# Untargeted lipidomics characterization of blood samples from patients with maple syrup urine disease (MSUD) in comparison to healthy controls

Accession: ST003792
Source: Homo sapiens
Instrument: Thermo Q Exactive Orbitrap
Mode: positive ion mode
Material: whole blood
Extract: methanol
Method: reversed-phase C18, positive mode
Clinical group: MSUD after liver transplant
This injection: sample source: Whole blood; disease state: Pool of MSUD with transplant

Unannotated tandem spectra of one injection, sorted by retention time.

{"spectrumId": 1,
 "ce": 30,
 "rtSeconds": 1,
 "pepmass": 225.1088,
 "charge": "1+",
 "data": [[101.0092, 11], [119.0195, 55], [124.0250, 4], [137.0297, 30], [142.0352, 100], [160.0458, 40], [161.0660, 35], [179.0402, 6], [179.0768, 32], [184.0808, 4]]}

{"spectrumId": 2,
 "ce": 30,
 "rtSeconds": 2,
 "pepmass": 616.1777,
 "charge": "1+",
 "data": [[54.9614, 24], [54.9679, 27], [123.0970, 28], [229.1099, 28], [260.9068, 27], [349.7333, 29], [557.1677, 65], [616.1768, 100]]}

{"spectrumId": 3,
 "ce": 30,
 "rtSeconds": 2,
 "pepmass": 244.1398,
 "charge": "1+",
 "data": [[101.0091, 17], [119.0194, 100], [137.0298, 41], [142.0353, 59], [143.0560, 7], [160.0462, 21], [161.0299, 7], [161.0661, 66], [179.0399, 9], [179.0764, 56]]}

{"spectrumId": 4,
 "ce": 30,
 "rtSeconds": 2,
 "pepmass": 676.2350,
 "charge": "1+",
 "data": [[64.0263, 18], [89.0233, 17], [197.9045, 20], [557.1616, 31], [616.1776, 100]]}

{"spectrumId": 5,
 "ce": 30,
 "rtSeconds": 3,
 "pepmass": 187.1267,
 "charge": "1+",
 "data": [[88.0225, 100], [97.0441, 16], [169.8851, 15], [187.1257, 76]]}

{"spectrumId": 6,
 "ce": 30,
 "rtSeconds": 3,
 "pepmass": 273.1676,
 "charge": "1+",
 "data": [[82.9880, 9], [133.9453, 11], [210.0036, 10], [273.1668, 100]]}

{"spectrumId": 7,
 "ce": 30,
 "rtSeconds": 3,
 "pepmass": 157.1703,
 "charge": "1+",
 "data": [[97.0662, 9], [124.1448, 11], [144.9209, 10], [157.1702, 100]]}

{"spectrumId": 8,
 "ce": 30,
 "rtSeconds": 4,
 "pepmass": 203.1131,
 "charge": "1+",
 "data": [[54.3687, 52], [65.6194, 50], [91.5544, 100], [105.6678, 70], [150.9612, 64], [164.5172, 71], [165.5532, 70], [190.4802, 74]]}

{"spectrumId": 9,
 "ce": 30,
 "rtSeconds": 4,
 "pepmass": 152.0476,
 "data": [[58.0660, 12], [59.0741, 18], [105.1075, 4], [134.0594, 4], [152.0474, 100]]}

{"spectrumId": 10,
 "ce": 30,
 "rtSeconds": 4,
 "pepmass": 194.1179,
 "data": [[51.0191, 6], [58.0661, 15], [135.0442, 26], [194.1176, 100]]}

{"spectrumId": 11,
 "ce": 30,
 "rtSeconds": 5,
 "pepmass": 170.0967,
 "data": [[86.0975, 10], [111.0925, 10], [147.1947, 9], [170.0969, 100]]}

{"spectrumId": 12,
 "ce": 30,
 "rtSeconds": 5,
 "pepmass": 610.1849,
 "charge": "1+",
 "data": [[75.0749, 53], [91.5555, 100], [121.5453, 66], [177.1954, 61]]}

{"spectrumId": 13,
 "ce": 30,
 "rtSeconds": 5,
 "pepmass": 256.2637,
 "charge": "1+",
 "data": [[83.9425, 43], [140.9496, 50], [185.9171, 69], [209.2235, 51], [256.2632, 100]]}

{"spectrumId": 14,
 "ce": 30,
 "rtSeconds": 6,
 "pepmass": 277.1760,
 "data": [[57.0809, 31], [80.9240, 47], [95.0396, 46], [157.0491, 69], [174.1132, 45], [182.0778, 42], [277.1754, 100]]}

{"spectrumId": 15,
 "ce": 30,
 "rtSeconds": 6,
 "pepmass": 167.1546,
 "data": [[53.9757, 6], [62.9560, 7], [138.0423, 10], [149.0229, 12], [167.1545, 100]]}

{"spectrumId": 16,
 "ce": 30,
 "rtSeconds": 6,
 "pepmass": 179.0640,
 "data": [[63.0804, 13], [136.8850, 11], [179.0637, 100]]}

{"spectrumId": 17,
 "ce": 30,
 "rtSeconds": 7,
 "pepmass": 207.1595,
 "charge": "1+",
 "data": [[59.0501, 39], [73.0657, 70], [93.9779, 44], [143.0358, 100], [161.0479, 62], [165.1135, 50]]}

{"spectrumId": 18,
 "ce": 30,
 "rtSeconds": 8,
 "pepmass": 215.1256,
 "data": [[77.9716, 16], [81.0499, 20], [82.2191, 19], [91.5534, 23], [115.4474, 21], [215.1248, 100]]}

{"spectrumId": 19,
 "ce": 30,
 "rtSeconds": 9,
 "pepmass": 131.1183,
 "data": [[50.9904, 6], [74.0970, 8], [88.0764, 11], [131.1182, 100]]}

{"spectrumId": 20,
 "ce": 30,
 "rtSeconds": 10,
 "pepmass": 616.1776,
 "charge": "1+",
 "data": [[75.1018, 30], [157.1019, 32], [158.9127, 31], [170.0918, 29], [498.9310, 32], [557.1609, 66], [616.1705, 100]]}

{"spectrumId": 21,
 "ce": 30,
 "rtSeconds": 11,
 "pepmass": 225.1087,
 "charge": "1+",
 "data": [[58.9533, 3], [101.0091, 14], [119.0195, 75], [124.0250, 7], [137.0298, 36], [142.0353, 100], [160.0455, 45], [161.0661, 37], [179.0413, 6], [179.0766, 28]]}

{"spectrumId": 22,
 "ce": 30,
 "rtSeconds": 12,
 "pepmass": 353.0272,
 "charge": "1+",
 "data": [[96.9580, 5], [183.9894, 5], [186.0059, 3], [265.0486, 9], [267.0266, 3], [281.0397, 10], [309.0381, 16], [325.0299, 6], [327.0479, 4], [353.0255, 100]]}

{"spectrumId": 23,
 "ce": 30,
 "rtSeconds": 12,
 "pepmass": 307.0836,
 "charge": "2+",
 "data": [[66.8442, 18], [74.3876, 18], [84.0453, 25], [91.5525, 100], [93.7503, 17], [109.9083, 21], [109.9592, 22], [112.8963, 28], [120.5876, 20], [130.0501, 42]]}

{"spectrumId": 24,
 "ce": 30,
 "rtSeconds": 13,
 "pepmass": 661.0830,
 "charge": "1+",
 "data": [[353.0260, 26], [354.0262, 25], [405.0105, 20], [409.4819, 7], [488.0515, 10], [502.9351, 8], [528.0427, 18], [546.0536, 43], [603.0817, 9], [661.0827, 100]]}

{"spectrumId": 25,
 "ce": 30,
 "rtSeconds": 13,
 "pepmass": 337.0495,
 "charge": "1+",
 "data": [[223.0909, 2], [247.0544, 3], [251.0490, 3], [265.0647, 30], [277.0285, 6], [283.0753, 10], [291.0447, 2], [293.0597, 3], [309.0547, 15], [337.0495, 100]]}

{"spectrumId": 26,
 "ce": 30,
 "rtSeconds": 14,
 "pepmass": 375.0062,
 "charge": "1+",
 "data": [[112.8963, 25], [114.8933, 6], [147.1134, 3], [180.9043, 2], [196.8784, 4], [207.0153, 2], [314.9900, 2], [315.0669, 5], [331.0182, 2], [375.0063, 100]]}

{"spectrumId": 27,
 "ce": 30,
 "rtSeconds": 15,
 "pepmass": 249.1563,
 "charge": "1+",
 "data": [[112.8963, 19], [114.8936, 47], [116.8915, 8], [118.0868, 100], [132.0771, 6], [136.0485, 15], [152.1850, 3], [166.9513, 5], [191.0403, 9], [249.1561, 7]]}

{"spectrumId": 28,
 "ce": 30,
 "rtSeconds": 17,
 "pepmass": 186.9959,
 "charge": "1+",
 "data": [[88.0224, 2], [104.9929, 100], [112.8962, 4]]}

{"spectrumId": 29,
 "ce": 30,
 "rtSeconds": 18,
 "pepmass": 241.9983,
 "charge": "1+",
 "data": [[76.6608, 29], [95.5175, 29], [109.8174, 26], [144.6663, 26], [192.1499, 27], [241.9977, 100]]}

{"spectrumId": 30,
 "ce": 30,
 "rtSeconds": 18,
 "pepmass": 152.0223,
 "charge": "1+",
 "data": [[70.9282, 52], [92.0502, 54], [120.0448, 100]]}

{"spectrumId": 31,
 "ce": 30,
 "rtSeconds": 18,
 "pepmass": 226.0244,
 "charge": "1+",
 "data": [[52.1157, 62], [52.1586, 63], [55.5491, 64], [62.6276, 81], [66.3250, 71], [71.6529, 71], [78.3036, 78], [91.5513, 100], [143.0360, 76], [164.8571, 80]]}

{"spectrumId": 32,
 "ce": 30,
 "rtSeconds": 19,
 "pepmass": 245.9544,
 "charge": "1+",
 "data": [[55.6025, 45], [65.9509, 49], [69.6060, 51], [80.4021, 55], [91.5539, 100], [97.7352, 49], [117.2398, 62], [245.9556, 73]]}

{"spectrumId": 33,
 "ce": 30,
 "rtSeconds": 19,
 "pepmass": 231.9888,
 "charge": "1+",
 "data": [[58.2563, 34], [75.2732, 34], [76.6624, 44], [90.8465, 32], [91.5511, 36], [99.2349, 36], [101.3471, 37], [168.8530, 34], [191.0813, 38], [231.9887, 100]]}

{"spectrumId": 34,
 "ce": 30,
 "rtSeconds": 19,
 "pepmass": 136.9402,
 "data": [[56.0015, 40], [58.9539, 56], [136.9408, 100]]}

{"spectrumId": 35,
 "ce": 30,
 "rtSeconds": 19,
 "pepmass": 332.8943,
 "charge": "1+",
 "data": [[136.9404, 100]]}

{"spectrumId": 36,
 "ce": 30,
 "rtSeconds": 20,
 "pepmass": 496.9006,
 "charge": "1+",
 "data": [[136.9404, 100], [218.9435, 15], [234.9175, 7]]}

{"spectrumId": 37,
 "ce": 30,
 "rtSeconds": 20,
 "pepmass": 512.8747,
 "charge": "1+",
 "data": [[136.9404, 100], [176.8757, 2], [218.9436, 13], [234.9174, 14]]}

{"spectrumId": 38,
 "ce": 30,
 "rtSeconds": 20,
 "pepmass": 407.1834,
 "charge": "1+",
 "data": [[112.8963, 100], [133.0673, 7], [136.9402, 9], [144.9278, 25], [160.9018, 29], [188.1680, 6], [312.2962, 7], [389.6680, 7]]}

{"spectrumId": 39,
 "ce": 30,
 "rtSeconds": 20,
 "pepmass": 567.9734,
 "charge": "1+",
 "data": [[89.0035, 46], [172.9880, 46], [208.0146, 100], [441.1655, 46], [452.4065, 47]]}

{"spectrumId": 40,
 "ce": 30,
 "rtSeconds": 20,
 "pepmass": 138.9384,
 "data": [[70.9669, 63], [94.9308, 100], [97.0654, 71]]}

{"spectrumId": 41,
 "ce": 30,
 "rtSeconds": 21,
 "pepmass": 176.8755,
 "data": [[78.9561, 1], [94.9304, 4], [176.8756, 100]]}

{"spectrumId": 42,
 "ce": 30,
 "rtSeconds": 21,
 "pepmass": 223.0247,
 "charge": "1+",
 "data": [[54.0740, 19], [140.9361, 39], [223.0246, 100]]}

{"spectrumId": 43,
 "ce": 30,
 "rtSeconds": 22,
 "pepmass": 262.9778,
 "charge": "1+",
 "data": [[62.9805, 19], [62.9841, 19], [98.9198, 100], [119.0193, 42], [161.0659, 42], [179.0756, 39], [180.9037, 81], [209.2491, 25]]}

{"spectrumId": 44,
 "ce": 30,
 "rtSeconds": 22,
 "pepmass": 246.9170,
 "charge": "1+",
 "data": [[64.2649, 54], [64.5199, 54], [68.6041, 53], [87.5859, 64], [95.7631, 52], [104.9931, 100], [125.3710, 60], [151.5398, 57], [177.7451, 59], [180.6240, 60]]}

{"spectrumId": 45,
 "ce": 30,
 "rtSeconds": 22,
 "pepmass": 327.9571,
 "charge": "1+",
 "data": [[65.7221, 25], [70.5276, 21], [79.3678, 25], [91.5497, 47], [91.5557, 100], [95.5272, 29], [105.2445, 23], [116.7097, 25], [134.1732, 29]]}

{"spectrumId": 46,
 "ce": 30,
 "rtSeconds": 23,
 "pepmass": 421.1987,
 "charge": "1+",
 "data": [[53.3212, 74], [54.8455, 59], [69.1964, 63], [91.5553, 92], [100.9886, 76], [103.6331, 96], [104.9056, 79], [220.4681, 86], [253.5100, 77], [387.7408, 100]]}

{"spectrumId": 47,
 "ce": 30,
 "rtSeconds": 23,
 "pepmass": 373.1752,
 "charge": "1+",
 "data": [[52.9053, 16], [108.1222, 21], [110.9555, 19], [113.0569, 19], [120.1609, 22], [132.1475, 20], [135.9973, 21], [139.8942, 23], [176.8755, 100], [220.7758, 25]]}

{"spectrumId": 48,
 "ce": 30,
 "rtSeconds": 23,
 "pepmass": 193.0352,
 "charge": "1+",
 "data": [[86.1159, 13], [94.9302, 100], [123.1460, 15], [136.1799, 14], [193.0353, 25]]}

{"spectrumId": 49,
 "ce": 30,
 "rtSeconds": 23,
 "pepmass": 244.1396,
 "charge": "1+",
 "data": [[101.0092, 25], [119.0194, 100], [124.0247, 8], [137.0300, 34], [142.0353, 52], [160.0462, 18], [161.0661, 79], [179.0769, 70], [181.8543, 7], [224.2337, 8]]}

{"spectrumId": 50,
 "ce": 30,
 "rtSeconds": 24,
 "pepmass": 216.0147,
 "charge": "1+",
 "data": [[51.8069, 27], [58.7340, 31], [91.5542, 100], [107.5597, 41], [125.3034, 32], [131.5786, 32], [216.0146, 59]]}

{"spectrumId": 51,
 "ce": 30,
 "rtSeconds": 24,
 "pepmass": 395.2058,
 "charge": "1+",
 "data": [[67.9644, 27], [83.0171, 30], [136.9398, 33], [395.2051, 100]]}

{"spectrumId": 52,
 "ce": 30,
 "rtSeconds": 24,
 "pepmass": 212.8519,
 "data": [[51.1035, 3], [91.5519, 13], [95.4422, 3], [114.8937, 8], [159.5096, 3], [212.8521, 100]]}

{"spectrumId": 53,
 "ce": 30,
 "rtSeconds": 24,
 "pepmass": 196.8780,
 "data": [[62.3918, 4], [68.4674, 5], [91.5544, 5], [136.5000, 5], [136.5126, 5], [166.1038, 5], [196.8783, 100]]}

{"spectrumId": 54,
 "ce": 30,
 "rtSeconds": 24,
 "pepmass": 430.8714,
 "data": [[70.0476, 3], [105.8596, 4], [136.9404, 100], [234.9178, 11], [250.8065, 4], [250.9385, 4], [408.9831, 4]]}

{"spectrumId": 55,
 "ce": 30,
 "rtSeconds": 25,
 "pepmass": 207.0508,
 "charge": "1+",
 "data": [[56.9005, 33], [68.9248, 37], [73.0658, 58], [105.1033, 37], [120.0811, 62], [143.0365, 100], [207.0510, 76]]}

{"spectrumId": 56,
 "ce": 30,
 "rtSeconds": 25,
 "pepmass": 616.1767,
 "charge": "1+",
 "data": [[161.0662, 82], [329.8049, 100], [519.7693, 93], [523.5688, 83]]}

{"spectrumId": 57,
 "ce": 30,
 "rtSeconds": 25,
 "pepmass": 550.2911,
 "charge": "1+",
 "data": [[75.8167, 37], [81.3264, 35], [91.5553, 100], [104.1075, 94], [107.3996, 33], [136.5558, 34], [171.4990, 33], [198.3699, 34], [210.4339, 34], [525.7114, 45]]}

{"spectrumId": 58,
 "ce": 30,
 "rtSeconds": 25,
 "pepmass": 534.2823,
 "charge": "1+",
 "data": [[52.9567, 65], [132.1027, 74], [141.9156, 72], [184.0734, 92], [269.1610, 85], [322.1883, 100]]}

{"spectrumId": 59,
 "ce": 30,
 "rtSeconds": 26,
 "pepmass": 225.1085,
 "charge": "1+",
 "data": [[101.0091, 10], [119.0194, 61], [124.0252, 8], [137.0297, 27], [142.0351, 100], [160.0459, 38], [161.0661, 32], [165.0512, 3], [174.7898, 3], [179.0765, 23]]}

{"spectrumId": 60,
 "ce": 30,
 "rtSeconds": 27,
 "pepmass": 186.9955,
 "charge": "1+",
 "data": [[52.0138, 8], [60.0342, 10], [88.0221, 39], [92.8927, 10], [104.9930, 100]]}

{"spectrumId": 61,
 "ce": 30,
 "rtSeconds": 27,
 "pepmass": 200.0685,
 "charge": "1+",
 "data": [[59.9518, 91], [62.2866, 76], [62.7863, 86], [67.8890, 87], [78.7525, 79], [79.8422, 83], [92.5396, 88], [107.7081, 100], [115.0730, 100], [183.3746, 92]]}

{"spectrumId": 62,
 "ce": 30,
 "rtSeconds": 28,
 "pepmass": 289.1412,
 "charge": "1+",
 "data": [[50.9874, 37], [100.0129, 49], [129.9195, 53], [218.0830, 61], [289.1406, 100]]}

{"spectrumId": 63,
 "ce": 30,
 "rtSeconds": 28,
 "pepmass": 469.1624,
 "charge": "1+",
 "data": [[56.9914, 74], [69.8972, 79], [253.7868, 83], [286.2468, 100], [387.0922, 84], [453.5399, 86]]}

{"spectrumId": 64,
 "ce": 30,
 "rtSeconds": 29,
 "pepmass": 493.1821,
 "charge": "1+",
 "data": [[53.8821, 59], [65.9292, 65], [75.5622, 78], [82.2883, 68], [85.4665, 59], [91.5517, 100], [145.1361, 73], [176.7495, 78]]}

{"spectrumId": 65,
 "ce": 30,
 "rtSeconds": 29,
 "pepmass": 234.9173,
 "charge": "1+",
 "data": [[91.5552, 8], [93.3007, 3], [103.7429, 3], [113.3183, 3], [125.2292, 3], [136.9403, 100], [177.3966, 3], [181.3712, 3], [199.4096, 3], [210.1407, 3]]}

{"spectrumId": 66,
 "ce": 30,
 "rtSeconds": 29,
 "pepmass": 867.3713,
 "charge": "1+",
 "data": [[412.0309, 2], [453.1679, 100], [666.7687, 2]]}

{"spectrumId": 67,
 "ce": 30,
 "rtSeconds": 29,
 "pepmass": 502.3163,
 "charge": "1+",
 "data": [[86.0451, 3], [88.1129, 100], [99.0874, 3], [121.0409, 3], [149.1458, 3], [232.8684, 3], [247.9500, 4], [311.9891, 4]]}

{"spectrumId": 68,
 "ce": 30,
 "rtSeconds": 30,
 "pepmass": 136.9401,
 "data": [[95.0862, 100], [136.9406, 82]]}

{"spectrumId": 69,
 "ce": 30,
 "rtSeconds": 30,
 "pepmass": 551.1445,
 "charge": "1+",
 "data": [[90.0108, 37], [423.3822, 42], [453.1689, 100], [539.4224, 46]]}

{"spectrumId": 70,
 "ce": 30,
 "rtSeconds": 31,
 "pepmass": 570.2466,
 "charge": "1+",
 "data": [[50.5768, 8], [77.7793, 9], [91.5525, 42], [93.1830, 9], [93.8251, 9], [104.2721, 8], [121.9941, 11], [156.0424, 100], [169.8628, 12], [322.4196, 10]]}

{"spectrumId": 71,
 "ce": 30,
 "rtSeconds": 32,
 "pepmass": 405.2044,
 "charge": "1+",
 "data": [[63.9459, 85], [137.8894, 95], [307.3421, 95], [308.0475, 100], [319.8455, 96], [338.0082, 87], [384.9835, 94]]}

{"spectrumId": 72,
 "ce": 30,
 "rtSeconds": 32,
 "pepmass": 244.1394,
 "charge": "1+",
 "data": [[101.0087, 16], [119.0195, 100], [124.0251, 3], [137.0297, 52], [142.0352, 54], [160.0457, 28], [161.0662, 78], [179.0403, 5], [179.0766, 61], [184.0823, 6]]}

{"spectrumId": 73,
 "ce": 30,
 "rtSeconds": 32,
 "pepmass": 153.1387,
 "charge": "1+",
 "data": [[124.0999, 4], [153.1389, 100]]}

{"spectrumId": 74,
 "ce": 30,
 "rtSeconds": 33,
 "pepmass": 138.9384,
 "data": [[73.0418, 28], [77.0371, 25], [77.9866, 25], [83.0612, 68], [109.0768, 29], [110.0845, 100], [124.1146, 39]]}

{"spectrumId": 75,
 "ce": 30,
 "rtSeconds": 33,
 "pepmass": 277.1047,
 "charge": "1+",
 "data": [[66.0720, 48], [112.8961, 72], [119.0097, 59], [157.0491, 88], [277.1035, 100]]}

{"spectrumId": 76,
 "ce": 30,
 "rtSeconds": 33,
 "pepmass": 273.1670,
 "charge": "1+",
 "data": [[52.7904, 15], [91.5553, 29], [99.0358, 15], [273.1665, 100]]}

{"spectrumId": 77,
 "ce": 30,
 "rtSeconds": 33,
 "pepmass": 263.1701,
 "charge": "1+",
 "data": [[67.9405, 16], [119.0191, 75], [124.0926, 17], [137.0293, 45], [161.0659, 60], [179.0762, 100], [253.8662, 18]]}

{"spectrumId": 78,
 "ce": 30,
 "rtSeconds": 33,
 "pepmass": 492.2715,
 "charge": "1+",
 "data": [[55.5927, 51], [58.1152, 51], [91.5556, 100], [125.5469, 63], [142.0226, 61], [170.2457, 80], [174.6544, 61], [246.7500, 61], [249.4663, 62], [290.9807, 78]]}

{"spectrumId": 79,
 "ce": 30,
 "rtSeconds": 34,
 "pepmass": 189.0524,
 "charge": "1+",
 "data": [[60.0818, 41], [84.0816, 71], [130.0863, 100]]}

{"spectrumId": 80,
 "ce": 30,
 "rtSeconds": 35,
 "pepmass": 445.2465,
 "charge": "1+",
 "data": [[53.7444, 8], [59.0615, 100], [87.9580, 13], [91.5518, 18], [91.5567, 15], [92.6224, 11], [126.8117, 12], [164.6799, 10], [174.3439, 11], [174.6865, 14]]}

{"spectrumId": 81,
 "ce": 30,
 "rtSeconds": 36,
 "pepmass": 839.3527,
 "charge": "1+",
 "data": [[59.1881, 73], [73.8140, 75], [87.1840, 83], [100.6454, 83], [102.3876, 100], [109.0110, 78], [109.1786, 81], [140.4226, 80], [264.4972, 87]]}

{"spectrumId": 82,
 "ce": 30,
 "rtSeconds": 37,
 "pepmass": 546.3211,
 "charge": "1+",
 "data": [[50.9140, 39], [56.9172, 35], [162.0221, 51], [399.2689, 100], [507.8165, 58]]}

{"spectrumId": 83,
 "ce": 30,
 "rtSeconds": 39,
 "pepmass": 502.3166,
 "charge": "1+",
 "data": [[88.1128, 100], [180.1853, 21], [182.8224, 19], [491.8655, 25]]}

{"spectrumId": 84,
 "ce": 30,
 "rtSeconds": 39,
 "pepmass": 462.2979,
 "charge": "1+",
 "data": [[53.0603, 66], [56.9761, 84], [182.9205, 100], [391.1998, 93]]}

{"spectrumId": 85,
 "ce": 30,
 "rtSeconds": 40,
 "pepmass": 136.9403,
 "data": [[95.0860, 96], [117.0485, 100]]}

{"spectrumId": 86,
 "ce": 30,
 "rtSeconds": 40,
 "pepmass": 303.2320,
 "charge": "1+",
 "data": [[53.4334, 24], [73.7208, 22], [79.9416, 23], [91.5525, 100], [92.3893, 24], [92.9300, 26], [106.7829, 25], [119.7953, 24], [134.6097, 28], [175.7630, 25]]}

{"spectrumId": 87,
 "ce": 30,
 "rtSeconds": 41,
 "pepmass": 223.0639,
 "data": [[51.9285, 31], [54.3355, 34], [61.3904, 37], [65.7352, 37], [71.8261, 37], [85.3158, 44], [91.5502, 88], [91.5561, 100], [92.9801, 41], [223.0642, 53]]}

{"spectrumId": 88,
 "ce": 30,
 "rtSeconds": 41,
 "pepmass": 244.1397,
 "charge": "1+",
 "data": [[101.0091, 22], [119.0194, 100], [124.0251, 5], [137.0298, 53], [142.0351, 66], [160.0456, 23], [161.0300, 5], [161.0662, 68], [179.0407, 9], [179.0767, 68]]}

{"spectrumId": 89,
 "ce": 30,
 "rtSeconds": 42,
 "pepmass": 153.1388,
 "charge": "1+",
 "data": [[124.1003, 2], [153.1389, 100]]}

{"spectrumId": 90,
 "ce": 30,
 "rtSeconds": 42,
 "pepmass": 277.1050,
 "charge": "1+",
 "data": [[73.9627, 38], [91.0193, 38], [118.1109, 45], [157.0495, 96], [174.1135, 100], [182.9192, 45], [273.1086, 48], [277.1062, 89]]}

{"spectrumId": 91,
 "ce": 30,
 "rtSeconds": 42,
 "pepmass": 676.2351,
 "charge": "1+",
 "data": [[155.9257, 9], [261.9777, 8], [362.7116, 10], [529.6181, 10], [557.1608, 44], [576.5724, 9], [587.2380, 9], [616.1779, 100]]}

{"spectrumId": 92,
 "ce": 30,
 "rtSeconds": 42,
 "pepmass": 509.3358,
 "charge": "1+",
 "data": [[56.9006, 14], [67.1011, 16], [123.1299, 18], [167.9467, 18], [184.0738, 100], [255.8534, 20], [433.1075, 25]]}

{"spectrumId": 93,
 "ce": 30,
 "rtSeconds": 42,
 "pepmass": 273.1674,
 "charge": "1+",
 "data": [[93.9576, 17], [169.9401, 16], [177.8948, 17], [273.1666, 100]]}

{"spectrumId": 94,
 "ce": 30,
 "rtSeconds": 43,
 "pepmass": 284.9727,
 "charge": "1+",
 "data": [[56.4671, 39], [71.2778, 46], [74.8754, 57], [76.6975, 46], [84.3283, 43], [91.5512, 100], [91.5561, 66], [93.3367, 46], [96.8515, 50]]}

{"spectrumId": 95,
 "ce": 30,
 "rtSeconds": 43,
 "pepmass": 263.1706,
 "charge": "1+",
 "data": [[69.0518, 14], [86.8641, 17], [101.0090, 19], [119.0197, 100], [137.0291, 33], [161.0293, 18], [161.0656, 97], [179.0767, 67]]}

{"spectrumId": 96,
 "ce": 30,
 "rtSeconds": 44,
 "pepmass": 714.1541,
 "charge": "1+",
 "data": [[56.0038, 76], [58.0416, 77], [70.0816, 100], [208.2466, 86]]}

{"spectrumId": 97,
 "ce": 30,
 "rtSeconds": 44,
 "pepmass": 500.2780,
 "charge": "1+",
 "data": [[99.0479, 76], [225.9548, 79], [230.7429, 88], [271.1494, 82], [313.0249, 90], [372.3625, 89], [380.0169, 100]]}

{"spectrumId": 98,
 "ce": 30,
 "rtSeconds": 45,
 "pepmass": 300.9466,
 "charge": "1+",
 "data": [[60.3880, 61], [64.6311, 59], [80.7113, 66], [84.4299, 82], [97.7861, 77], [113.2086, 73], [207.2559, 100]]}

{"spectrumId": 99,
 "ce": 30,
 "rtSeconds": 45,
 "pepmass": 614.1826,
 "data": [[331.7549, 43], [370.8070, 44], [486.3209, 44], [555.1637, 44], [614.1825, 100]]}

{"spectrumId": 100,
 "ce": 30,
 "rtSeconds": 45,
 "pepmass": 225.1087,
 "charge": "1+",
 "data": [[101.0089, 16], [119.0195, 83], [124.0253, 7], [137.0297, 33], [142.0351, 100], [160.0457, 44], [161.0661, 44], [179.0398, 5], [179.0770, 36], [184.0820, 4]]}
